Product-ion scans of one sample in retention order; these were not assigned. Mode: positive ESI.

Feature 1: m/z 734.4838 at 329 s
• 59.0499;2%
• 74.0971;100%
• 75.1003;3%
• 147.1856;13%
• 183.1624;53%
• 184.1657;3%
• 185.1594;45%
• 294.2256;3%
• 303.3379;3%

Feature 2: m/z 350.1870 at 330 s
• 55.0551;2%
• 57.0707;2%
• 74.0971;100%
• 89.0603;3%
• 96.0788;15%
• 97.0398;2%
• 132.0553;65%
• 303.3396;3%

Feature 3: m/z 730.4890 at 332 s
• 74.0971;100%
• 147.1857;13%
• 183.1624;92%
• 185.1593;18%
• 292.2285;5%
• 294.2255;2%
• 401.2942;3%
• 403.2902;3%

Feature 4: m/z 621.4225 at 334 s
• 59.0499;2%
• 74.0971;100%
• 147.1857;9%
• 183.1624;50%
• 185.1593;11%

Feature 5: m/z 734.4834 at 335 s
• 74.0971;100%
• 75.1002;3%
• 147.1856;13%
• 183.1625;58%
• 184.1660;4%
• 185.1594;51%
• 294.2255;4%

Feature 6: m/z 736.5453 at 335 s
• 57.0706;11%
• 74.0971;100%
• 147.1857;4%
• 183.1622;10%
• 185.1594;20%
• 383.1415;2%
• 439.2038;5%
• 495.2670;8%
• 551.3275;4%
• 607.3936;4%

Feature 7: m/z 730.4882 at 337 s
• 74.0971;100%
• 147.1857;13%
• 183.1624;82%
• 185.1594;15%
• 292.2284;5%
• 294.2256;2%
• 401.2934;2%
• 403.2930;2%

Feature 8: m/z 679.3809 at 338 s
• 74.0971;57%
• 96.0790;9%
• 132.0553;100%
• 134.0523;21%
• 147.1855;5%
• 183.1625;21%
• 185.1592;5%
• 205.1446;12%
• 207.1408;3%
• 241.1212;14%
• 243.1180;7%
• 303.3354;4%
• 350.1863;7%
• 352.1858;8%

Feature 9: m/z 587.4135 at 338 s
• 74.0969;14%
• 93.0946;7%
• 114.8996;5%
• 155.1180;5%
• 388.2157;6%
• 417.9151;6%
• 569.6703;6%
• 587.4139;100%

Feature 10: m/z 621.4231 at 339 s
• 74.0971;100%
• 101.0602;2%
• 147.1858;10%
• 183.1625;51%
• 185.1595;13%

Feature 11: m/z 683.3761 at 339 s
• 74.0971;95%
• 96.0790;14%
• 132.0552;98%
• 134.0524;100%
• 147.1853;7%
• 183.1627;17%
• 185.1595;17%
• 205.1445;15%
• 207.1415;13%
• 243.1169;17%
• 245.1138;9%
• 303.3421;17%
• 352.1808;13%
• 354.1800;7%

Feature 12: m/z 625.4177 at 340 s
• 59.0499;3%
• 74.0971;100%
• 75.1004;3%
• 147.1856;8%
• 183.1621;17%
• 185.1593;23%
• 303.3111;2%
• 303.3513;2%

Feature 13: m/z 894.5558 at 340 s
• 74.0971;70%
• 147.1857;14%
• 183.1624;100%
• 184.1657;3%
• 185.1593;35%
• 217.2297;12%
• 292.2262;7%
• 294.2247;5%
• 303.3392;2%
• 401.2947;13%
• 403.2908;24%
• 405.2876;3%

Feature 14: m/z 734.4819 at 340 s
• 59.0499;12%
• 74.0971;100%
• 75.1002;3%
• 147.1857;13%
• 183.1624;52%
• 184.1661;3%
• 185.1594;46%
• 294.2265;5%
• 403.2912;2%

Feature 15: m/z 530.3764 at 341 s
• 57.0706;12%
• 74.0971;100%
• 123.1571;3%
• 131.9580;3%
• 161.1535;3%
• 255.3231;3%
• 269.7799;3%
• 289.0989;3%
• 303.3182;3%
• 345.1606;11%
• 401.2233;29%
• 423.1911;3%
• 457.2881;6%

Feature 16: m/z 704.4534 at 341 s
• 57.0707;7%
• 59.0500;4%
• 74.0971;100%
• 82.1087;2%
• 133.1011;3%
• 147.0810;11%
• 147.1860;8%
• 183.1622;34%
• 185.1595;20%
• 214.9602;3%
• 236.0387;3%
• 353.3911;3%
• 668.3071;3%

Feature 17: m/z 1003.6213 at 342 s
• 74.0971;67%
• 147.1857;21%
• 183.1623;100%
• 184.1640;4%
• 185.1590;23%
• 292.2263;6%
• 401.2924;22%
• 403.2910;34%
• 562.8436;4%
• 892.1714;4%

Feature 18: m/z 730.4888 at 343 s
• 74.0971;100%
• 147.1857;14%
• 183.1624;87%
• 185.1594;17%
• 292.2281;4%
• 294.2244;2%
• 401.2922;2%
• 403.2914;2%

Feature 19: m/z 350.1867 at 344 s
• 74.0971;100%
• 96.0790;15%
• 102.9977;2%
• 132.0552;73%
• 220.2402;4%
• 220.2649;4%

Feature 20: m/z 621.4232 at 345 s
• 74.0971;100%
• 147.1856;9%
• 183.1624;50%
• 185.1593;11%

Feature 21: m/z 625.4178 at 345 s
• 74.0971;100%
• 75.1005;3%
• 147.1856;10%
• 183.1624;26%
• 184.1665;2%
• 185.1594;39%
• 303.3153;2%

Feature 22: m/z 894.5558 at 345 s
• 74.0971;88%
• 147.1855;15%
• 183.1624;100%
• 185.1595;32%
• 220.1465;3%
• 220.1714;3%
• 292.2283;7%
• 294.2256;6%
• 401.2939;16%
• 403.2914;25%
• 405.2905;4%

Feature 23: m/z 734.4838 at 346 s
• 57.0705;2%
• 74.0971;100%
• 75.1004;4%
• 147.1858;12%
• 183.1624;55%
• 184.1652;3%
• 185.1593;51%
• 294.2263;4%

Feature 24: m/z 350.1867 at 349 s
• 74.0971;100%
• 96.0790;18%
• 132.0553;69%
• 303.3497;3%

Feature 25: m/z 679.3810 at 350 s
• 74.0971;60%
• 96.0788;10%
• 101.0601;5%
• 132.0552;100%
• 134.0522;21%
• 147.1854;4%
• 183.1621;18%
• 185.1589;5%
• 205.1438;14%
• 217.7654;7%
• 241.1210;12%
• 243.1181;5%
• 350.1881;5%
• 352.1836;5%

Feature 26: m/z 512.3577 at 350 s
• 74.0971;100%
• 89.0602;6%
• 133.0859;4%
• 147.1856;7%
• 183.1623;30%
• 185.1595;10%
• 303.3260;3%

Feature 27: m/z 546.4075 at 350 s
• 57.0705;12%
• 74.0971;100%
• 80.9482;6%
• 249.0667;5%
• 262.0049;4%
• 303.3298;4%
• 305.1284;8%
• 361.1917;18%
• 417.2539;10%
• 454.0058;3%
• 477.4109;4%
• 546.4006;10%

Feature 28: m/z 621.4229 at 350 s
• 74.0970;100%
• 147.1856;11%
• 183.1623;52%
• 185.1593;14%

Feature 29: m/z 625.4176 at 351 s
• 74.0970;100%
• 75.1005;3%
• 147.1853;9%
• 183.1622;24%
• 185.1593;33%

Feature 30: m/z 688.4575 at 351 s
• 57.0706;13%
• 59.0497;2%
• 74.0971;100%
• 91.0546;3%
• 133.1014;36%
• 147.0805;7%
• 149.0965;2%
• 218.0185;2%
• 218.0441;5%
• 303.3239;2%

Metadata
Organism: Bacillus subtilis
Sample: treatment: untreated control
Data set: ChemProp2-Xenobiotic Metabolism
Tags: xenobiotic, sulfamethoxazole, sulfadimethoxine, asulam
